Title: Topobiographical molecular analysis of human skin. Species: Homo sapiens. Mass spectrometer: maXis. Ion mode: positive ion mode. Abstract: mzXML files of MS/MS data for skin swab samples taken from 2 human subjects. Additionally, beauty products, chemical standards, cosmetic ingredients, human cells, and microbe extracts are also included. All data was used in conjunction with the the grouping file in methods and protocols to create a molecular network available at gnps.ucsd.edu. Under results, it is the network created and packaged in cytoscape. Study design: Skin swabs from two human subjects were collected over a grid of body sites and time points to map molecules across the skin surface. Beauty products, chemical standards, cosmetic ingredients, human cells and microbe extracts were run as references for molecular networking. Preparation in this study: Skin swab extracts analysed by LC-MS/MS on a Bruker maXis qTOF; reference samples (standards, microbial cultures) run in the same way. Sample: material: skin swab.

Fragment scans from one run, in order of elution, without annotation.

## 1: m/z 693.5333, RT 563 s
115.0746 4
115.1110 6
117.0900 11
173.1532 9
231.1952 7
270.2197 4
289.2380 4
369.2636 4
371.2452 4
685.0228 7
685.5212 7
686.5261 7
687.0197 3
693.5305 100

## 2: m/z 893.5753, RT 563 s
115.1113 14
173.1527 16
233.1750 11
809.6160 31
810.1109 35
810.6153 22
812.0914 53
812.5933 40
813.0917 20
813.5973 14
814.5714 100
815.0729 65
815.5740 55
816.0800 19

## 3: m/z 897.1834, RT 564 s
115.1116 10
173.1527 17
669.4716 8
812.0889 32
812.5973 46
813.0991 18
813.5909 12
814.5693 77
815.0725 100
815.5728 39
816.0772 40
816.5851 9
894.5217 7
897.1805 45

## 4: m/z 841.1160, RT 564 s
115.1131 10
117.0891 14
173.1531 20
231.1957 14
301.2249 8
347.2799 8
482.3630 7
814.5724 31
815.0595 20
837.6578 7
838.1309 8
838.6354 82
839.1385 100
841.1125 52

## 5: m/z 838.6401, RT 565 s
115.1108 12
117.0909 6
173.1530 17
174.1589 6
175.1308 6
231.1931 6
233.1737 12
291.2170 6
347.2799 5
814.5627 14
815.0590 8
830.1142 6
835.5352 7
838.6340 100

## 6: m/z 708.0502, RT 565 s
231.1964 12
255.2299 9
283.2624 33
307.2660 10
365.1353 32
366.1422 13
367.1343 11
683.0680 9
703.9887 21
704.4984 19
704.9937 22
705.5054 10
706.4724 24
708.0480 100

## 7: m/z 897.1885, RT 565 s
115.1100 9
117.0894 9
173.1515 12
231.1927 10
812.0917 40
812.5992 44
813.0935 16
813.5975 10
814.5716 79
815.0723 100
815.5702 32
816.0749 14
816.5708 14
897.1796 48

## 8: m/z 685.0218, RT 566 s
115.1106 18
117.0901 14
173.1529 42
175.1313 13
231.1946 20
233.1732 15
269.7201 24
298.7401 23
327.7617 14
356.7827 11
681.8441 12
682.1808 11
683.4944 20
685.0168 100

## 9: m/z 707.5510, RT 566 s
115.1123 7
173.1519 5
227.1990 7
255.2277 4
365.1361 15
695.9888 5
699.0284 5
703.9979 17
704.4972 28
704.9985 15
705.4967 10
705.5985 9
706.0077 6
707.5463 100

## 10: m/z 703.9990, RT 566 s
115.0731 6
115.1102 5
227.1955 9
281.2428 8
309.2766 5
365.1347 13
366.1363 8
405.2296 6
695.4816 5
699.9886 30
700.4929 15
700.9976 9
702.0209 6
703.9948 100

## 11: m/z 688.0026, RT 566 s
115.1109 31
117.0906 15
173.1524 73
231.1951 40
233.1755 20
269.7169 46
272.1967 16
289.2358 18
298.7403 30
327.7609 20
685.0164 99
685.5167 100
686.0188 62
687.9976 33

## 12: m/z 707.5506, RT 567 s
115.1107 8
117.0913 3
173.1537 5
175.1323 3
365.1348 8
695.4778 3
699.5365 4
700.0437 3
703.9940 14
704.4972 17
704.9990 17
705.4981 7
706.0013 5
707.5458 100

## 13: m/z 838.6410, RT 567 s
115.0738 5
115.1110 10
117.0899 8
118.0940 3
173.1536 16
175.1311 4
231.1937 9
233.1733 3
269.7178 4
445.3172 3
698.4834 4
815.0585 3
835.0826 3
838.6360 100

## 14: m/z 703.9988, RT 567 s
115.1122 10
117.0914 6
173.1527 8
280.1797 4
338.2277 4
365.1299 6
501.3097 5
696.4904 4
699.0323 4
699.9910 16
700.4927 24
700.9956 14
701.5210 5
703.9952 100

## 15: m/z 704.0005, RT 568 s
115.1103 6
116.1135 3
117.0883 8
173.1505 10
365.1313 4
695.9759 3
699.0250 3
699.4832 5
699.9906 21
700.4927 18
700.9988 4
701.4929 3
701.5291 4
703.9952 100

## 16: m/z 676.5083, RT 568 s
115.1102 46
116.1162 18
117.0897 37
173.1156 19
173.1522 100
175.1318 62
231.1936 73
232.1941 22
233.1757 40
289.2378 24
291.2138 56
349.2543 18
365.1340 28
673.9812 19

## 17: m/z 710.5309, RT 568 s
115.1106 4
117.0886 3
173.1529 5
231.1953 2
699.0344 4
706.4737 6
706.9733 7
707.4765 10
707.5453 100
707.9692 3
708.0479 74
708.4832 2
708.5492 32
710.5266 35

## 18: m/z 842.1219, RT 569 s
115.1111 7
117.0894 8
118.0939 3
173.1535 20
175.1326 7
231.1935 9
233.1731 4
255.1568 3
830.1266 4
838.6338 75
839.1378 100
839.6395 70
840.1407 24
842.1173 35

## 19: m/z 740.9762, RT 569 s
117.0903 14
177.0802 11
301.2147 11
363.2643 11
669.4621 11
698.4857 100
698.9897 60
699.4812 20
699.9926 23
706.4749 12
707.4510 13
715.4383 17
716.4510 11
740.9802 48

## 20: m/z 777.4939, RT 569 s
115.1099 6
173.1525 5
693.5397 11
694.0279 11
696.0121 33
696.5130 29
697.0108 10
697.5189 6
698.4847 100
698.9880 46
699.4868 23
699.9915 9
740.9708 7
775.0542 6

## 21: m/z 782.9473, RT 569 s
117.0909 7
173.1532 6
272.2216 5
289.2351 5
695.9963 5
698.4861 100
698.9872 75
699.1745 5
699.4890 45
699.9899 31
700.4880 5
741.4705 5
780.5963 30
781.0961 25

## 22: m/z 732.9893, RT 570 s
195.0026 10
352.8100 11
687.9976 10
698.4877 100
698.9880 93
699.1068 13
699.4845 38
699.9904 17
713.9688 14
728.9905 13
729.4711 12
729.5973 12
730.5341 11
731.0443 15

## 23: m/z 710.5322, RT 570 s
115.1119 6
117.0908 2
173.1533 6
231.1928 2
233.1723 2
699.0375 3
706.4711 4
706.9747 10
707.4742 12
707.5473 98
707.9721 4
708.0487 100
708.5501 62
710.5259 54

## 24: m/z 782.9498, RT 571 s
115.1069 6
173.1518 7
175.1291 6
698.4833 100
698.9899 89
699.0842 4
699.4894 35
699.9857 12
700.4944 6
709.9790 5
777.5374 6
779.0786 4
780.5923 24
781.0897 21

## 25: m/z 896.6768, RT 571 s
117.0886 15
173.1565 12
231.1941 17
233.1701 17
289.2351 12
698.4791 27
698.9926 16
812.0981 16
812.5918 13
813.0885 11
814.5685 32
815.0705 37
815.5755 28
896.6803 100

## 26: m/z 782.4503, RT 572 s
173.1521 8
696.5051 4
697.0119 4
698.4861 100
698.9012 5
698.9868 88
699.4881 58
699.9868 23
700.4832 8
703.9997 6
709.4750 5
779.4346 6
779.5789 4
780.5924 29

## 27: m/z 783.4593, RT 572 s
173.1518 10
213.1265 3
697.0436 5
698.4865 100
698.9902 79
699.4891 36
699.9883 18
700.4918 8
706.4819 4
780.5941 17
780.7025 4
781.0902 8
781.5971 13
783.4592 5

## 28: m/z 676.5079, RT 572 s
115.0756 9
115.1114 18
117.0908 43
173.1524 100
174.1562 12
175.1324 33
231.1952 52
233.1742 36
289.2353 20
291.2155 25
349.2557 15
407.2960 10
581.4273 12
676.5012 9

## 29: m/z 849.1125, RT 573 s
173.1534 63
289.2353 25
307.2659 22
573.3964 17
698.4850 65
698.9855 81
699.4920 21
704.4695 17
814.5829 30
844.0872 19
844.5903 100
845.0998 36
845.5952 50
846.6028 25

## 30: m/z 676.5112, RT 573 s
115.0762 9
115.1108 43
117.0899 23
173.1526 100
175.1320 47
231.1931 47
233.1728 32
289.2383 17
291.2152 14
349.2542 17
365.1326 10
407.2985 10
465.3409 17
657.4884 9

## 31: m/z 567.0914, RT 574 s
173.1504 31
231.1931 22
269.7174 26
298.7413 29
299.2410 33
301.2159 25
559.4222 52
559.7582 35
561.0787 27
561.4143 81
561.7506 57
562.7297 27
565.4406 42
567.0877 100

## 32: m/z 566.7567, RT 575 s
173.1530 27
214.1549 29
233.1731 30
272.1915 22
291.2173 19
298.7358 22
559.4215 35
559.7598 47
560.0872 34
561.0791 65
561.4062 55
561.7474 40
563.3784 24
566.7516 100

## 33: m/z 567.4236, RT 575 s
117.0895 45
173.1518 60
231.1929 35
243.1762 72
269.7179 34
301.2137 33
559.4294 72
559.7618 57
561.0765 50
561.4109 100
561.7429 48
562.0804 40
562.7307 58
567.4235 77

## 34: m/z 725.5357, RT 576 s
115.1112 9
117.0920 5
173.1528 6
175.1309 4
233.1770 6
269.7145 4
714.0336 5
714.5363 6
715.0383 4
715.5563 4
722.5510 69
723.0526 100
723.5559 32
725.5321 48

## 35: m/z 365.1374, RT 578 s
243.0900 4
323.2417 3
347.2787 3
365.1336 100

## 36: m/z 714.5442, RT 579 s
115.1103 22
117.0897 19
173.1518 45
174.1580 9
175.1279 8
231.1942 27
233.1722 16
250.2002 10
269.7182 20
272.1922 12
289.2354 13
327.7595 9
359.2599 9
714.5391 100

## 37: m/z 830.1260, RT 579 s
115.1104 20
117.0899 16
173.1526 37
175.1313 10
231.1947 22
233.1737 12
269.7189 6
289.2377 9
298.7382 9
327.7603 9
347.2769 7
356.7815 7
385.8025 6
830.1237 100

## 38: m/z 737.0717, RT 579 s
115.1112 6
118.0956 6
227.1985 8
231.1954 8
233.1809 11
328.7484 9
725.0024 8
728.0629 11
733.5198 27
734.0146 19
734.5093 7
735.0280 11
735.4972 32
737.0698 100

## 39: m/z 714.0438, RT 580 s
115.1107 22
117.0907 14
173.1522 39
175.1303 9
231.1936 23
233.1720 14
269.7187 11
298.7379 17
301.2144 8
327.7590 8
328.2636 8
330.2387 10
356.7784 10
714.0390 100

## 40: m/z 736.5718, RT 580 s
115.1086 5
117.0885 8
171.1401 4
173.1525 9
233.1726 3
289.2363 3
714.5420 3
728.0703 5
733.0210 23
733.5167 37
734.0174 20
734.5226 9
735.0203 4
736.5684 100

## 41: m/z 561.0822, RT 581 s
115.1111 50
117.0880 51
173.1523 100
175.1320 44
185.1346 30
214.1541 67
231.1950 59
233.1747 46
241.1995 30
269.7195 33
272.1918 28
298.7381 32
299.2358 28
559.4218 72

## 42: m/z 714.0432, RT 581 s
115.1104 21
117.0904 9
173.1523 44
175.1323 8
231.1941 22
233.1738 15
269.7182 21
270.2211 6
289.2339 7
298.7406 12
299.2432 7
327.7573 14
356.7800 8
714.0379 100

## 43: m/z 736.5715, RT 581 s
115.1102 5
116.1176 3
117.0912 3
157.1223 2
173.1525 10
309.2026 2
725.0073 2
731.0531 2
733.0201 21
733.5190 24
734.0204 27
734.5187 12
735.0174 5
736.5668 100

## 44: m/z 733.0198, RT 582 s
115.0731 5
115.1106 11
117.0883 5
173.1525 20
174.1567 5
289.2377 5
725.0031 9
728.0565 8
729.0089 44
729.5125 20
730.0063 8
730.5209 7
731.0227 6
733.0168 100

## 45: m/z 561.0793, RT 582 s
115.1088 46
117.0895 22
173.1522 88
214.1584 38
231.1953 48
233.1739 30
269.7182 100
289.2355 27
298.7388 39
327.7584 21
347.2790 21
371.2382 18
559.4268 67
561.0791 53

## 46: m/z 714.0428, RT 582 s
115.1108 15
117.0900 14
173.1528 45
174.1546 7
175.1313 9
231.1948 20
233.1731 15
269.7191 14
270.2229 7
289.2349 10
298.7378 14
327.7606 9
356.7814 11
714.0380 100

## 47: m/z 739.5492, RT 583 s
115.1111 5
117.0880 5
173.1534 9
231.1971 3
233.1711 3
728.0498 3
735.4945 9
735.9965 9
736.4982 17
736.5670 89
736.7568 3
737.0670 100
737.5681 38
739.5453 35

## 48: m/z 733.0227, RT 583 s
115.1109 14
117.0898 8
173.1525 14
231.1932 6
233.1716 3
269.2522 3
724.9985 5
725.5137 6
728.5247 4
729.0103 40
729.5101 32
730.0099 8
730.5217 7
733.0177 100

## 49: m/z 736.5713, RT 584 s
115.1117 5
117.0888 7
173.1535 5
174.1570 4
231.1967 3
233.1740 2
714.0376 3
728.0602 2
733.0156 24
733.5183 31
734.0200 17
734.5201 8
735.0204 4
736.5679 100

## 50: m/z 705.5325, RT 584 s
115.1119 30
117.0903 33
173.1532 100
174.1546 24
175.1318 29
203.1625 20
231.1942 64
233.1729 28
289.2332 21
291.2139 24
349.2589 25
365.1326 19
407.2947 19
703.1855 16

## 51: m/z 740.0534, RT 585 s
115.1111 4
173.1518 10
233.1736 4
728.0491 4
728.5654 5
735.9982 9
736.4982 8
736.5669 82
736.9985 13
737.0706 100
737.4999 8
737.5707 96
738.0751 26
740.0491 24

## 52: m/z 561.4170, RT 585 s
115.1108 59
117.0906 39
173.1530 62
175.1329 58
231.1941 50
233.1739 35
243.1744 45
269.7172 45
272.1951 35
298.7386 47
301.2148 34
559.4238 100
559.7574 64
561.4141 35

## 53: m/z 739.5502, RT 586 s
115.1102 4
117.0884 2
173.1520 4
231.1952 2
714.0480 2
728.0484 2
735.4929 4
735.9983 9
736.4969 9
736.5671 85
736.9964 4
737.0709 100
737.5695 43
739.5466 29

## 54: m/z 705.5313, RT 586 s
115.0773 24
117.0900 43
173.1524 92
174.1556 18
175.1311 24
231.1931 100
232.1973 16
233.1728 28
289.2372 16
291.2149 31
349.2563 21
701.5331 15
702.8456 15
705.5228 18

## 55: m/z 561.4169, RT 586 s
115.1113 53
117.0896 45
173.1548 41
214.1490 30
231.1939 47
233.1726 65
243.1731 26
269.7175 55
272.1971 28
298.7341 32
299.2401 32
327.7596 25
559.4277 100
559.7574 84

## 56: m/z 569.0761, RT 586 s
115.1109 24
173.1524 39
214.1518 29
272.1956 24
301.2164 23
561.0759 37
561.4119 56
561.7465 46
562.7277 20
563.0636 25
566.7526 64
567.0872 100
567.4228 40
569.0722 46

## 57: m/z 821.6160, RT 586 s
115.0738 16
115.1117 26
117.0889 16
173.1524 71
175.1309 22
231.1943 100
232.1929 15
275.2220 15
289.2346 41
347.2748 24
405.3232 29
727.4962 20
728.0104 37
728.4958 22

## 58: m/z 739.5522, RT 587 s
115.1108 3
117.0898 4
173.1531 8
231.1944 3
233.1709 2
735.4985 6
735.9967 14
736.4976 15
736.5685 100
736.9985 8
737.0698 92
737.4999 2
737.5712 46
739.5477 32

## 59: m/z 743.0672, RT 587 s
173.1520 9
244.1822 8
272.7038 8
289.2316 13
485.3517 10
714.5277 13
739.0425 52
739.5445 100
740.0461 84
740.5469 44
741.0582 35
741.5080 8
741.5577 8
743.0673 10

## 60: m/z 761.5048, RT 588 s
107.9608 10
173.1531 9
219.2093 9
253.2099 13
281.2418 16
337.2303 10
570.3964 10
726.9601 10
727.5046 100
728.0102 45
728.5046 48
729.0200 15
758.5643 11
761.5004 35

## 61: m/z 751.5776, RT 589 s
115.1128 10
117.0888 15
173.1510 20
186.1272 10
231.1961 12
233.1751 9
311.1325 11
348.2463 9
396.3260 9
743.5560 9
748.0388 12
748.5579 18
750.0596 12
751.5668 100

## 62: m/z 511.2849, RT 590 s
107.9649 5
142.9368 100
144.9357 8
158.9644 6
175.0211 7
175.9469 6
233.1806 6
243.9431 7
270.9829 5
294.9263 6
338.9338 6
378.8349 6
493.3827 6
511.2833 24

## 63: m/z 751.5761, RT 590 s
111.1131 6
115.1121 12
117.0921 10
160.9080 6
173.1548 6
192.9479 6
289.2409 7
322.8879 6
330.2351 6
522.7733 6
570.0546 6
631.9391 7
749.5715 9
751.5722 100

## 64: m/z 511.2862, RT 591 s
142.9382 100
175.0093 9
189.1610 8
287.1693 7
424.7292 7
509.2157 8
511.2868 17

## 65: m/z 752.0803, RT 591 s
115.1095 13
117.0893 12
173.1535 17
175.1316 12
180.8969 6
233.1737 9
289.2383 8
386.3010 7
388.2779 12
423.8200 6
447.2778 10
743.0545 10
750.5646 13
752.0721 100

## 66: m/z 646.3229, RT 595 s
115.9628 66
117.9593 34
133.9717 16
156.9891 25
177.1144 14
213.9329 14
236.9447 100
238.9434 35
254.9570 80
256.9553 18
397.2404 14
523.2289 14
564.2659 44
565.2653 19
